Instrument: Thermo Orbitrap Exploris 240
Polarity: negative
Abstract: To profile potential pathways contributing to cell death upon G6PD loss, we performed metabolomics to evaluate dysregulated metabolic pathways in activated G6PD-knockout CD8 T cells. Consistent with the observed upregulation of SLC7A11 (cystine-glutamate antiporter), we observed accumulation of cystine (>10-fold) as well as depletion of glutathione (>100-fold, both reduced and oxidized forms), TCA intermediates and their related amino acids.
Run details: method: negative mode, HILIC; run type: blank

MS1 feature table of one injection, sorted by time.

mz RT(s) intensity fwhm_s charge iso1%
361.876 487 8.1e3 84 - -
357.878 487 7.3e3 64 - -
244.960 487 5.3e3 60 - -
243.160 487 5.2e3 14 - -
253.075 487 4.3e3 55 - -
364.879 487 4.3e3 40 - -
326.909 489 2.7e4 218 - -
512.833 489 6.4e3 172 - -
308.894 489 5.9e3 83 - -
288.924 489 5.4e3 25 - -
168.103 489 5.1e3 7 - -
312.875 489 4.1e3 70 - -
90.010 489 3.7e3 52 - -
330.881 489 3.4e3 14 - -
262.928 491 6.3e3 78 - -
396.867 491 6.3e3 68 - -
304.897 491 4.4e3 88 - -
528.806 491 4.4e3 36 - -
127.897 491 4.0e3 75 - -
540.820 491 3.4e3 16 - -
350.870 493 3.9e4 253 - -
506.833 493 1.5e4 91 - -
188.943 493 9.0e3 42 - -
89.941 493 8.6e3 34 - -
215.837 493 6.1e3 103 - -
368.870 493 5.9e3 85 - -
346.852 493 4.7e3 81 - -
534.814 493 4.1e3 21 - -
162.982 493 3.8e3 14 - -
321.895 493 3.6e3 14 - -
442.834 493 3.6e3 18 - -
157.050 493 3.4e3 14 - -
140.986 494 6.8e4 47 - -
232.965 494 5.6e4 38 - -
150.962 494 2.9e4 27 - -
112.987 494 1.9e4 10 - -
194.988 494 9.1e3 36 - -
187.004 494 8.3e3 27 - -
168.973 494 7.5e3 27 - -
394.896 494 7.3e3 23 - -
